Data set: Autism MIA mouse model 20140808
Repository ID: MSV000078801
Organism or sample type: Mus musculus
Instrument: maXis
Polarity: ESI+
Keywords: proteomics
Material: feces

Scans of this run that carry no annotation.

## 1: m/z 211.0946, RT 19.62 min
192.0944 [100]
175.9516 [93]
211.0925 [72]
125.9884 [62]
143.0053 [60]
166.0639 [59]
142.0534 [57]
176.0466 [57]
147.1115 [52]
71.9195 [51]
92.0573 [50]
110.0637 [50]
149.0360 [50]
170.0334 [50]
209.2359 [50]
120.9992 [49]
130.9988 [49]
133.9741 [49]
133.0665 [48]
147.0810 [48]
174.0649 [48]
183.1085 [48]

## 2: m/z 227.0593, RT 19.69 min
194.0409 [100]
203.0454 [70]
185.0345 [66]
164.1042 [45]
143.1288 [43]
97.1000 [40]
147.0857 [37]
206.1294 [37]
170.0488 [36]
180.0474 [35]
192.0887 [35]
195.1710 [35]
154.0784 [35]
193.0876 [35]
195.1043 [34]
162.0405 [34]
159.0540 [33]
186.0329 [33]
157.0370 [32]
206.0666 [32]
213.0437 [32]
136.0255 [32]

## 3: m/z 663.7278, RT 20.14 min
663.7217 [100]
647.3503 [65]
441.6824 [57]
526.2366 [56]
661.2961 [49]
197.0339 [46]
219.8215 [44]
609.1917 [44]
488.1039 [44]
130.0831 [42]
137.0665 [42]
174.1100 [41]
219.1304 [41]
229.0857 [41]
278.1556 [41]
396.2213 [41]
410.1109 [41]
448.2845 [41]
661.1788 [40]
207.0784 [39]
217.1012 [39]
491.1795 [39]

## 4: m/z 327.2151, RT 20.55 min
327.2133 [100]
279.1119 [54]
146.9915 [46]
269.9697 [46]
325.1453 [43]
283.0724 [39]
298.0996 [37]
255.0697 [37]
141.0208 [36]
183.1089 [33]
243.2161 [33]
227.1333 [30]
303.1227 [30]
98.0466 [30]
268.1285 [29]
282.1288 [29]
213.0637 [29]
259.1283 [29]
285.1327 [29]
285.2788 [29]
291.1270 [29]
311.0912 [29]

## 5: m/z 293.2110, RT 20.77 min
232.1167 [100]
212.1075 [85]
223.1127 [59]
252.1464 [52]
125.0394 [45]
262.1422 [44]
267.2054 [43]
160.0968 [42]
184.1016 [42]
154.0735 [42]
177.0822 [42]
232.0858 [42]
241.1804 [42]
273.0884 [42]
162.0834 [41]
268.1199 [41]
193.0904 [40]
217.1159 [40]
241.1303 [40]
145.0629 [39]
189.0419 [38]
212.9655 [38]

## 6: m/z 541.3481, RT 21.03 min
447.2724 [100]
448.2687 [42]
541.3447 [41]
148.0601 [34]
518.1509 [30]
538.2791 [29]
215.1558 [25]
445.2427 [24]
531.2609 [23]
466.2479 [23]
180.0988 [23]
392.2649 [23]
504.1134 [23]
231.2108 [22]
523.3251 [21]
389.2657 [21]
435.7885 [21]
524.7227 [21]
159.0711 [20]
445.7700 [20]
468.1992 [20]
158.1226 [20]

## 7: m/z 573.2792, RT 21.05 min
213.1207 [100]
571.2822 [89]
573.2789 [89]
571.3998 [75]
474.7054 [65]
128.0701 [63]
234.1098 [63]
570.1811 [61]
187.2034 [58]
527.0662 [57]
412.6551 [56]
119.0883 [55]
300.1217 [54]
353.6915 [54]
570.2903 [54]
464.6604 [53]
147.1367 [52]
377.0908 [52]
412.8571 [52]
504.3543 [52]
231.0276 [50]
486.2028 [50]

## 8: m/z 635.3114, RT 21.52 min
635.3109 [100]
338.1211 [53]
371.1634 [53]
494.2230 [48]
337.1151 [44]
370.1555 [42]
345.1395 [41]
369.1397 [41]
108.0102 [40]
213.0988 [40]
124.9037 [40]
403.2004 [38]
510.2295 [38]
551.6605 [38]
631.3118 [38]
159.1220 [36]
554.3024 [36]
302.1510 [35]
339.1311 [35]
603.3174 [35]
322.8698 [34]
189.0910 [33]

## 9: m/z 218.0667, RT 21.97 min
218.0648 [100]
204.0492 [83]
169.9984 [62]
162.0425 [52]
167.0377 [50]
149.0433 [50]
158.9542 [49]
209.0691 [48]
97.9922 [47]
163.0642 [47]
187.0896 [47]
190.0933 [46]
194.1502 [45]
216.1169 [45]
147.0135 [44]
197.1178 [44]
195.0517 [43]
137.0596 [42]
153.0215 [42]
171.9940 [41]
186.0385 [41]
91.0603 [39]

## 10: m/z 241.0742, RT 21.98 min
218.0652 [100]
227.0699 [63]
157.0371 [27]
223.1092 [27]
193.0961 [27]
131.0375 [26]
226.1310 [24]
143.1076 [24]
184.9931 [24]
204.0708 [24]
220.0871 [24]
134.0731 [24]
162.0400 [23]
205.0424 [23]
187.0305 [23]
201.1104 [23]
56.0316 [22]
132.1003 [22]
133.1078 [22]
172.0801 [22]
178.0782 [22]
183.1102 [22]

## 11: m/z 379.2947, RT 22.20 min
379.2929 [100]
363.2409 [30]
91.0563 [28]
361.2875 [22]
287.3600 [20]
134.0982 [19]
157.0967 [19]
173.0960 [19]
203.0938 [19]
229.1247 [19]
137.1013 [18]
165.0505 [18]
243.1109 [18]
245.1365 [18]
110.9352 [18]
168.1096 [18]
177.8821 [18]
195.0764 [18]
334.1570 [18]
359.1877 [18]
295.8383 [17]
334.0371 [17]

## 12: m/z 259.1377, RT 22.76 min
250.1314 [100]
241.1289 [86]
259.1392 [42]
232.1242 [34]
214.1124 [27]
175.0242 [25]
93.0691 [19]
235.0346 [18]
96.9903 [17]
164.0583 [17]
178.0970 [17]
242.1289 [17]
241.2369 [17]
205.0602 [17]
201.1186 [17]
205.1098 [17]
163.0945 [16]
232.1960 [16]
249.1472 [16]
104.0464 [16]
107.0822 [16]
61.0215 [15]

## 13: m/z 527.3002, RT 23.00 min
305.1168 [100]
524.2712 [96]
225.1659 [85]
187.0702 [84]
187.1083 [84]
409.1960 [82]
510.2530 [81]
521.6164 [81]
141.0760 [80]
486.2558 [80]
437.2136 [78]
385.7274 [77]
416.2054 [77]
524.3383 [77]
312.2224 [76]
411.2307 [76]
143.1026 [75]
297.2148 [75]
444.2474 [75]
448.2042 [75]
525.2947 [73]
166.9720 [72]

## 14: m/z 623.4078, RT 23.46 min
373.2730 [100]
431.2629 [98]
621.4127 [67]
355.2623 [66]
380.2561 [57]
621.3245 [56]
572.1986 [53]
415.2526 [52]
621.2557 [52]
607.2512 [47]
429.2424 [46]
605.3328 [46]
407.6940 [41]
618.3637 [41]
620.3961 [41]
374.2730 [40]
490.6768 [40]
419.1231 [39]
582.2717 [39]
614.8777 [39]
297.1176 [38]
543.2903 [38]

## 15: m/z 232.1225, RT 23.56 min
192.0829 [100]
129.1118 [53]
203.1595 [47]
194.1581 [44]
209.1145 [43]
140.0528 [41]
174.0809 [40]
198.9304 [40]
176.1095 [40]
212.2315 [40]
232.1195 [40]
191.1003 [39]
195.1109 [38]
216.9268 [38]
202.0387 [37]
200.1185 [36]
229.0733 [36]
155.0274 [36]
189.1022 [36]
230.2454 [36]
210.9502 [35]
186.1059 [34]

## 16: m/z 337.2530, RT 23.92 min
317.6744 [100]
154.0536 [97]
240.1561 [65]
254.7271 [65]
169.0973 [61]
146.9145 [60]
317.1749 [59]
133.0893 [58]
230.0346 [56]
311.6746 [54]
234.7633 [52]
297.1806 [51]
235.1809 [50]
278.1123 [50]
282.1559 [50]
162.1335 [49]
246.1432 [49]
146.1106 [48]
226.1337 [48]
240.1098 [48]
277.2144 [48]
318.6924 [48]

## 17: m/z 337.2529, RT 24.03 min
337.2504 [100]
207.0316 [45]
304.2416 [39]
225.0419 [35]
323.1657 [27]
197.1310 [26]
159.1211 [25]
165.1319 [25]
266.1529 [25]
281.1437 [25]
189.1371 [24]
290.1470 [23]
173.1323 [23]
316.6758 [23]
323.6664 [23]
217.1492 [22]
235.0950 [22]
269.1555 [22]
264.1002 [22]
291.1097 [22]
299.1552 [22]
267.0945 [21]

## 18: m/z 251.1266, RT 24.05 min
251.1245 [100]
182.0485 [32]
224.1206 [19]
187.1054 [11]
229.1154 [9]
200.0876 [9]
134.0520 [9]
233.1359 [8]
121.0995 [8]
176.1069 [8]
189.0279 [8]
236.0810 [8]
107.0430 [7]
119.0796 [7]
135.0770 [7]
182.0699 [7]
214.2234 [7]
234.0811 [7]
249.1131 [7]
139.0709 [7]
165.0246 [7]
204.0134 [7]

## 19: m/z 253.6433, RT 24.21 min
242.1367 [100]
252.1229 [53]
161.1299 [48]
155.0697 [42]
251.1334 [42]
224.1265 [41]
252.0872 [41]
233.1332 [40]
133.0411 [39]
201.1496 [39]
145.0622 [37]
147.0447 [37]
195.8772 [37]
147.1146 [36]
143.0884 [34]
145.0957 [34]
236.1516 [33]
154.0734 [32]
188.1107 [30]
198.1042 [30]
129.0781 [29]
204.1387 [29]

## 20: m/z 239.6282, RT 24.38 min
219.1210 [100]
228.1168 [78]
140.0177 [61]
173.0883 [59]
210.1052 [54]
216.0699 [54]
205.1230 [53]
211.0546 [53]
161.8223 [52]
146.1131 [48]
177.1616 [48]
151.0599 [47]
176.0676 [45]
107.0514 [43]
107.0847 [43]
155.0475 [43]
162.0070 [43]
199.1047 [43]
208.1011 [43]
237.1152 [43]
215.1881 [42]
179.0191 [41]

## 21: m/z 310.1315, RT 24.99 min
271.1055 [100]
206.0495 [94]
246.1495 [94]
109.0978 [93]
307.1487 [93]
256.1369 [91]
176.0913 [90]
290.1229 [90]
241.1216 [86]
277.1483 [86]
287.1815 [84]
204.1160 [83]
279.1745 [81]
294.8304 [81]
150.0547 [80]
240.0976 [80]
253.7316 [80]
226.1218 [78]
256.0968 [78]
224.1259 [77]
253.3137 [77]
281.1548 [77]

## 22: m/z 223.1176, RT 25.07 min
221.1228 [100]
198.0578 [47]
185.1010 [43]
175.0768 [41]
180.0233 [41]
193.9837 [39]
202.1208 [39]
185.0577 [35]
193.0985 [32]
200.0878 [32]
175.0318 [30]
147.1218 [29]
203.1738 [29]
207.0467 [29]
177.1218 [27]
203.1398 [26]
149.0600 [24]
207.1383 [21]
221.1440 [19]
129.1142 [13]
221.1677 [11]

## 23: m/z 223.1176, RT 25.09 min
221.1100 [100]
132.0338 [52]
202.0784 [51]
165.0326 [47]
135.0809 [45]
151.1649 [42]
198.9530 [41]
138.9561 [39]
179.0801 [38]
195.1236 [38]
182.9027 [35]
200.9747 [33]
181.1054 [32]
221.0405 [25]
174.9794 [23]
122.0248 [14]
149.1061 [14]

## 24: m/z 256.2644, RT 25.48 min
256.2641 [100]
254.1434 [14]
212.2363 [11]
105.0714 [9]
165.0708 [9]
176.0753 [9]
234.1420 [9]
145.1028 [8]
146.0769 [8]
236.1360 [8]
245.1395 [8]
137.8426 [8]
227.0794 [8]
219.1407 [8]
137.0291 [8]
152.0438 [8]
95.0631 [7]
208.1021 [7]
187.0811 [7]
206.1064 [7]
215.1178 [7]
219.1731 [7]

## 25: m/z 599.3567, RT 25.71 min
575.2819 [100]
422.7266 [86]
355.2728 [82]
493.2667 [81]
360.0922 [65]
175.1482 [55]
538.2006 [55]
310.1289 [51]
411.1527 [51]
511.2644 [48]
352.1796 [47]
90.9958 [46]
369.2083 [46]
518.3483 [46]
588.8215 [46]
295.1860 [45]
251.1256 [45]
294.2575 [45]
304.0970 [45]
580.3408 [45]
133.0663 [44]
308.2618 [44]

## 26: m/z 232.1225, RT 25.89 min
232.1251 [100]
133.0777 [56]
188.0723 [56]
205.1099 [55]
149.1376 [51]
128.9967 [46]
168.0735 [46]
189.0767 [45]
204.1024 [44]
214.1187 [44]
111.0839 [43]
193.0819 [43]
225.1300 [43]
180.0259 [42]
203.9766 [42]
220.0984 [42]
159.1248 [42]
223.2543 [41]
127.1245 [40]
158.0976 [39]
160.1091 [39]
220.0660 [39]

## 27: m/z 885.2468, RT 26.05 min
885.2446 [100]
159.1171 [21]
481.2983 [21]
475.1989 [17]
477.2082 [17]
429.2603 [16]
323.2491 [15]
373.2725 [15]
753.4377 [15]
518.7601 [14]
407.2991 [14]
271.2450 [13]
760.9886 [13]
328.1330 [13]
359.2090 [13]
457.2589 [13]
616.1269 [13]
669.9055 [13]
716.4183 [13]
749.6383 [13]
760.8295 [13]
316.2906 [12]

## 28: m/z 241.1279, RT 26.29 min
154.9386 [100]
219.0777 [84]
151.1016 [74]
105.0040 [72]
172.0592 [70]
233.1274 [67]
152.0710 [66]
103.9877 [64]
205.1016 [64]
238.7410 [64]
184.0990 [63]
183.0887 [62]
222.0738 [61]
138.9681 [60]
189.0147 [60]
224.1738 [60]
228.0908 [60]
197.1820 [59]
213.0991 [59]
209.1237 [57]
161.1326 [56]
152.8764 [55]

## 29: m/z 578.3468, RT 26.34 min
578.3474 [100]
575.3676 [50]
576.2763 [40]
560.3320 [30]
505.5072 [29]
576.3553 [28]
441.0260 [27]
451.6879 [27]
159.1168 [26]
472.6845 [26]
130.0739 [25]
331.1504 [25]
456.1956 [25]
537.2955 [25]
575.4161 [24]
107.9811 [23]
213.1538 [23]
229.1938 [23]
234.0599 [23]
260.0511 [23]
311.1274 [23]
134.0613 [23]

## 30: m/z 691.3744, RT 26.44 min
691.3752 [100]
573.3428 [67]
555.3345 [59]
652.9014 [45]
233.1483 [42]
535.3387 [38]
485.2303 [36]
574.3492 [36]
133.0686 [35]
109.1003 [34]
488.3188 [34]
550.8013 [34]
420.1823 [33]
561.3278 [33]
689.3641 [33]
606.3549 [32]
676.7720 [32]
335.2265 [31]
439.3867 [31]
458.7773 [31]
174.9874 [31]
489.2112 [31]

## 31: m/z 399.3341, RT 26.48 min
397.3232 [100]
257.2041 [67]
174.1385 [63]
355.6873 [55]
388.6947 [53]
319.1606 [51]
336.1587 [50]
354.2712 [48]
99.0038 [47]
129.9377 [46]
345.2202 [46]
381.6878 [46]
391.7212 [46]
249.0024 [45]
383.2589 [45]
205.1994 [44]
189.0661 [43]
340.1700 [43]
377.6777 [43]
194.1247 [43]
355.2637 [43]
215.1352 [42]

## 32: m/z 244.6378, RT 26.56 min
185.1301 [100]
212.1499 [95]
214.1107 [91]
197.1204 [58]
196.1083 [57]
215.1211 [55]
242.1327 [55]
236.1304 [54]
119.0856 [48]
177.1034 [48]
233.1260 [48]
123.0396 [46]
224.1261 [46]
241.1278 [46]
93.0711 [45]
129.0681 [45]
161.0820 [45]
211.1441 [45]
233.2031 [45]
223.1150 [45]
232.1203 [45]
136.9338 [44]

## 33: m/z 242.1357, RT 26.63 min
224.1237 [100]
240.2713 [47]
188.0834 [45]
233.1468 [43]
173.0961 [43]
119.0884 [42]
216.1371 [41]
183.0804 [40]
191.1225 [35]
143.0911 [34]
144.0905 [34]
214.1072 [33]
46.9855 [32]
157.0992 [32]
167.0748 [32]
193.1124 [32]
233.1231 [32]
206.1166 [32]
235.0650 [32]
159.1144 [31]
159.1320 [31]
145.1005 [30]

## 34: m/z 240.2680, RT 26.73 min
238.1191 [100]
188.0971 [57]
234.1332 [54]
169.0727 [53]
217.1359 [51]
222.1152 [49]
189.1075 [48]
126.0255 [47]
150.0157 [47]
148.0883 [45]
171.1084 [45]
161.0921 [44]
231.1277 [43]
144.0224 [42]
190.1124 [42]
215.1211 [42]
117.9240 [41]
137.0944 [41]
183.0835 [40]
211.1470 [39]
233.1320 [39]
181.1672 [38]

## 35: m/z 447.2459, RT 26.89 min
355.2672 [100]
431.2709 [96]
447.2475 [92]
373.2743 [73]
437.7753 [47]
416.1651 [46]
356.2582 [44]
197.0896 [43]
383.3374 [42]
245.1568 [41]
431.1109 [41]
131.0829 [39]
213.1663 [39]
414.2219 [39]
428.2545 [38]
77.0986 [37]
273.2000 [37]
404.7326 [37]
407.2669 [37]
149.1256 [36]
177.1218 [36]
337.1663 [36]

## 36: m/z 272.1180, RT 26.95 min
233.1294 [100]
242.1317 [77]
224.1245 [58]
270.2796 [48]
145.1015 [39]
188.1106 [39]
118.1010 [34]
214.1159 [33]
243.2008 [33]
151.1331 [31]
226.2532 [31]
215.1239 [30]
226.1306 [30]
175.0636 [30]
191.1003 [30]
228.9741 [30]
244.1222 [30]
143.0598 [29]
158.1602 [29]
164.8793 [26]
176.0806 [26]
189.1565 [26]

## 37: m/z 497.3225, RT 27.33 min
497.3204 [100]
495.3109 [69]
149.1007 [48]
201.1586 [43]
484.2949 [41]
458.3231 [36]
468.7761 [36]
464.2647 [33]
119.0862 [32]
358.2747 [30]
225.1659 [30]
451.2393 [30]
459.7641 [29]
411.2450 [28]
494.2762 [28]
399.2546 [27]
215.1869 [26]
452.2442 [26]
184.0717 [26]
463.2327 [26]
480.3893 [26]
469.2885 [25]

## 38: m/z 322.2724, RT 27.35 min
322.2687 [100]
251.1349 [25]
273.1470 [24]
254.1278 [24]
301.6837 [23]
215.1152 [22]
253.1271 [22]
198.1463 [21]
263.1243 [21]
159.1070 [21]
309.6659 [21]
152.0636 [20]
243.9520 [20]
281.0916 [20]
292.1428 [20]
231.1308 [20]
298.1345 [20]
138.9235 [20]
160.0691 [20]
225.0319 [20]
251.1727 [20]
266.1439 [20]

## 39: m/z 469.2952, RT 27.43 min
429.2574 [100]
173.1286 [62]
469.2915 [61]
437.3290 [61]
466.3574 [60]
430.2670 [58]
217.1527 [53]
455.3200 [52]
436.2664 [52]
419.2048 [50]
446.2219 [50]
159.1124 [49]
317.0829 [49]
466.2458 [48]
205.1586 [47]
193.1263 [46]
355.2605 [46]
441.2994 [46]
451.3329 [46]
455.3126 [46]
201.1609 [44]
223.1505 [42]

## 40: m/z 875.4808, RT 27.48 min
875.4747 [100]
873.4681 [19]
663.6604 [18]
355.2646 [16]
407.2790 [15]
449.8050 [15]
628.8854 [14]
664.7981 [14]
245.1519 [13]
289.0578 [13]
443.1247 [13]
136.0648 [12]
430.2604 [12]
447.2110 [12]
522.2385 [12]
677.8842 [12]
701.3972 [12]
162.0194 [12]
310.2507 [12]
406.2136 [12]
685.3962 [12]
296.8411 [12]

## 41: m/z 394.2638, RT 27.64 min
357.2760 [100]
161.1374 [49]
373.2764 [45]
326.0790 [40]
377.3228 [38]
358.2889 [36]
361.1009 [33]
309.2605 [32]
334.2079 [32]
383.2299 [31]
109.0313 [31]
203.0775 [30]
349.1925 [30]
107.0822 [30]
91.9179 [29]
296.3105 [29]
369.0565 [29]
356.2205 [29]
145.0693 [28]
351.2690 [28]
373.3395 [28]
391.2968 [28]

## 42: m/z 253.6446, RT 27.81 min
170.0825 [100]
234.9419 [100]
215.1139 [97]
187.1084 [92]
216.1283 [90]
237.1580 [58]
131.1033 [56]
233.1296 [55]
183.1126 [55]
192.1162 [54]
219.0679 [54]
249.0561 [54]
241.1184 [53]
141.0525 [52]
122.0644 [51]
184.1145 [50]
190.1068 [50]
193.0489 [50]
203.0974 [50]
242.1432 [50]
193.0682 [49]
133.0984 [48]

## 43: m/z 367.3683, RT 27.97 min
367.3647 [100]
287.0747 [47]
365.3228 [41]
349.1896 [36]
311.1868 [34]
266.0367 [33]
248.1375 [30]
365.2275 [29]
258.0255 [29]
314.6691 [27]
258.1341 [27]
279.2907 [25]
177.1086 [25]
352.1155 [25]
260.0288 [24]
307.1695 [23]
194.1555 [23]
227.1725 [23]
321.1891 [23]
281.0914 [23]
348.1938 [23]
221.1204 [22]

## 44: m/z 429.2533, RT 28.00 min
429.2554 [100]
136.0603 [77]
247.0832 [70]
400.2180 [62]
200.1526 [59]
411.2870 [54]
227.1756 [51]
412.2317 [49]
413.3065 [49]
420.2277 [48]
247.0613 [44]
427.3317 [42]
387.0214 [41]
427.2311 [41]
216.0933 [41]
357.1784 [39]
359.6743 [39]
138.1698 [39]
183.0697 [38]
198.1435 [38]
351.2543 [38]
427.2733 [38]

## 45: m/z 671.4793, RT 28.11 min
373.2241 [100]
356.1830 [81]
356.2153 [44]
671.4742 [38]
355.2130 [33]
216.0604 [29]
339.2510 [25]
337.2233 [24]
359.1966 [22]
357.1962 [22]
446.2195 [18]
355.3130 [17]
271.0874 [17]
189.0773 [16]
487.2758 [16]
356.0217 [15]
507.2213 [15]
191.1747 [15]
172.1138 [14]
201.1552 [14]
270.2892 [14]
288.1223 [14]

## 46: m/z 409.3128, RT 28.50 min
315.2263 [100]
393.3192 [90]
201.1522 [88]
383.2435 [80]
198.0256 [78]
330.9621 [77]
159.1167 [75]
251.1312 [75]
295.2109 [74]
109.0727 [71]
239.0739 [71]
353.8560 [71]
371.2597 [71]
207.0813 [70]
324.1784 [69]
397.7261 [69]
400.7974 [69]
145.1051 [68]
253.1931 [68]
319.1288 [68]
376.2533 [66]
175.1529 [65]

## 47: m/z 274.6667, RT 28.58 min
254.1423 [100]
224.1254 [82]
215.1152 [66]
263.1611 [64]
206.1130 [58]
265.1501 [57]
183.0842 [55]
245.1414 [50]
233.1262 [48]
243.0705 [44]
142.8695 [38]
155.0869 [38]
243.8648 [38]
245.2361 [38]
184.2282 [36]
227.1274 [36]
242.1197 [36]
193.1206 [36]
225.1282 [36]
271.1430 [36]
103.0246 [35]
194.0779 [35]

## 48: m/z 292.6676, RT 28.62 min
281.1622 [100]
121.0987 [99]
245.1513 [98]
277.2192 [87]
243.1699 [69]
144.0653 [66]
249.1566 [66]
259.1438 [65]
180.0848 [61]
139.0617 [59]
219.0880 [58]
240.1451 [57]
120.1018 [56]
178.0758 [56]
203.0946 [54]
232.2415 [54]
76.9834 [51]
169.0210 [51]
170.0825 [51]
251.1631 [51]
263.1421 [51]
276.1957 [51]

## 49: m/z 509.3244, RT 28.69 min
509.3235 [100]
377.3003 [60]
469.2923 [55]
413.2657 [42]
137.0641 [41]
469.3237 [40]
191.1737 [37]
465.2552 [33]
377.2407 [32]
188.1461 [32]
507.3144 [32]
363.3224 [30]
270.1226 [30]
173.1432 [28]
240.1068 [28]
371.1108 [28]
99.8863 [28]
446.3036 [28]
238.1021 [27]
288.1764 [27]
348.2681 [27]
475.2260 [27]

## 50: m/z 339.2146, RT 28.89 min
339.2185 [100]
203.1765 [44]
337.1895 [40]
308.7132 [38]
180.1087 [32]
323.1339 [31]
201.0873 [30]
276.1854 [30]
290.6861 [30]
297.1048 [30]
233.1420 [29]
243.1510 [29]
309.1308 [29]
224.0988 [28]
105.0669 [28]
293.0504 [28]
316.1802 [27]
317.2312 [27]
133.0937 [26]
211.1033 [26]
265.1549 [26]
268.9176 [26]

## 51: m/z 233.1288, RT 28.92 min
136.9330 [100]
202.0558 [62]
206.0123 [53]
217.1965 [52]
174.9532 [47]
166.0893 [44]
187.1492 [44]
213.0813 [44]
197.0477 [43]
132.0042 [42]
147.1218 [41]
185.1010 [41]
186.0871 [40]
198.0286 [39]
109.1040 [38]
176.0859 [38]
200.0175 [37]
213.0349 [37]
187.1029 [36]
228.9802 [36]
165.0198 [35]
176.9445 [35]

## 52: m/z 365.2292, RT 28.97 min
365.2260 [100]
363.3450 [52]
331.2775 [40]
331.6684 [37]
276.1859 [34]
336.8196 [34]
121.1009 [32]
109.0708 [32]
323.7531 [31]
356.7389 [31]
107.0864 [30]
130.0899 [30]
97.0628 [28]
237.1183 [28]
320.3310 [28]
327.1780 [28]
135.1128 [28]
151.0795 [27]
167.1469 [27]
181.1243 [27]
358.1975 [27]
279.1281 [27]

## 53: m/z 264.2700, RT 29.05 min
241.1279 [100]
232.1178 [61]
223.1095 [46]
234.1361 [44]
242.1436 [31]
255.2160 [30]
227.0855 [28]
250.1349 [28]
78.0671 [27]
136.0718 [27]
214.1076 [27]
215.0596 [27]
196.1054 [26]
233.0845 [26]
253.1396 [26]
259.1379 [25]
183.1530 [25]
177.1085 [25]
225.1569 [25]
248.1343 [25]
244.1382 [24]
162.0726 [23]

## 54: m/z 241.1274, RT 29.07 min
239.2001 [100]
125.9905 [61]
195.0848 [61]
215.1180 [59]
231.1517 [56]
161.0718 [55]
173.0699 [54]
198.9783 [54]
214.1100 [53]
232.1185 [53]
164.9841 [52]
225.1241 [51]
136.9360 [50]
98.9762 [49]
205.2396 [49]
232.9418 [48]
204.1443 [46]
175.0926 [45]
220.0779 [45]
103.9896 [44]
183.1180 [44]
200.0540 [42]

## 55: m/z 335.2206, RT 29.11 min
335.2199 [100]
333.1977 [55]
309.6613 [44]
333.3279 [36]
309.1981 [34]
300.1672 [29]
189.1213 [28]
213.0352 [28]
262.1401 [28]
316.1483 [28]
159.1222 [27]
241.1249 [27]
311.1452 [27]
330.8978 [27]
133.1032 [27]
286.1987 [27]
247.1303 [26]
183.0994 [26]
180.1223 [25]
271.0682 [25]
141.0432 [25]
199.0824 [25]

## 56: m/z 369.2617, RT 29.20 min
369.2614 [100]
264.2716 [14]
351.1914 [13]
353.2479 [12]
352.3304 [12]
367.2558 [11]
367.2836 [10]
282.2668 [10]
179.0911 [10]
295.1221 [10]
355.2624 [9]
159.1422 [8]
264.1173 [8]
189.0858 [8]
312.1104 [8]
276.7217 [7]
337.6651 [7]
165.9947 [7]
195.1212 [7]
323.7426 [7]
133.0983 [7]
243.1330 [7]

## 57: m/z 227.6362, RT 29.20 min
225.1292 [100]
207.0614 [49]
112.0355 [47]
160.0667 [47]
195.1090 [46]
196.0209 [46]
198.1133 [44]
184.1206 [43]
188.0400 [42]
109.0502 [41]
172.0097 [40]
162.8129 [40]
204.1138 [39]
225.9965 [38]
163.0515 [37]
174.0499 [36]
216.1338 [36]
161.0695 [35]
162.9424 [34]
98.9724 [33]
128.9834 [33]
186.9831 [32]

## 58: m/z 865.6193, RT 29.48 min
473.3241 [100]
455.3108 [46]
357.2777 [38]
415.2804 [32]
474.3239 [26]
471.2811 [18]
823.5392 [17]
475.3316 [16]
358.2842 [15]
375.2899 [15]
471.2975 [15]
285.2443 [14]
177.1652 [14]
376.2892 [13]
149.1384 [12]
670.3975 [11]
470.2293 [11]
189.1666 [11]
471.2717 [10]
631.8867 [10]
475.2287 [10]
337.2264 [9]

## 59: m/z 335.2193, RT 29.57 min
335.2178 [100]
333.3323 [29]
333.2050 [20]
188.0534 [17]
208.0867 [17]
333.2418 [17]
277.0721 [16]
316.2054 [16]
107.0267 [16]
115.0503 [15]
195.0848 [15]
211.0631 [15]
166.0688 [15]
231.1034 [15]
117.0639 [14]
123.0418 [14]
135.0463 [14]
212.1623 [14]
245.1771 [14]
143.0812 [14]
177.0742 [14]
213.0959 [14]

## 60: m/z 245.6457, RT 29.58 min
225.1307 [100]
205.1513 [80]
168.0800 [73]
236.1394 [73]
202.1464 [67]
119.0819 [65]
207.1183 [65]
237.1349 [64]
229.1338 [61]
161.0870 [60]
176.0833 [60]
185.1281 [60]
189.0719 [60]
214.1014 [60]
216.0757 [60]
241.2080 [60]
160.1218 [59]
171.0797 [59]
208.1211 [59]
211.1374 [58]
136.0881 [57]
224.1199 [57]

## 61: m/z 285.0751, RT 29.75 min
285.0741 [100]
242.0586 [52]
199.1477 [39]
271.1200 [35]
283.1866 [30]
226.0887 [26]
193.0846 [24]
174.0731 [23]
213.1422 [23]
225.1389 [23]
197.0699 [23]
214.1042 [23]
229.7390 [23]
236.1239 [23]
270.0733 [23]
132.0863 [22]
201.0423 [21]
206.1149 [21]
254.1627 [21]
129.0147 [21]
217.0734 [21]
221.0907 [21]

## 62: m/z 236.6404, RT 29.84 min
225.1304 [100]
163.0718 [71]
234.1455 [56]
166.0741 [54]
162.1412 [53]
161.0745 [51]
165.0251 [51]
159.0820 [50]
227.1367 [50]
230.1379 [50]
123.0308 [49]
159.1196 [48]
175.0875 [46]
200.9496 [46]
215.1212 [46]
151.0502 [45]
221.0894 [45]
97.0119 [43]
234.0694 [40]
170.1371 [38]
179.9942 [38]
110.9709 [38]

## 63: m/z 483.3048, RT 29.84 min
483.3037 [100]
417.2266 [70]
445.2939 [47]
481.3491 [44]
369.2495 [41]
313.2678 [40]
443.2737 [39]
399.2146 [36]
481.2991 [35]
95.0904 [35]
472.3352 [32]
411.2210 [32]
438.2625 [31]
464.2819 [31]
481.2679 [31]
152.1127 [30]
455.3049 [30]
481.2379 [29]
269.1335 [29]
299.2564 [29]
411.3348 [29]
432.6816 [29]
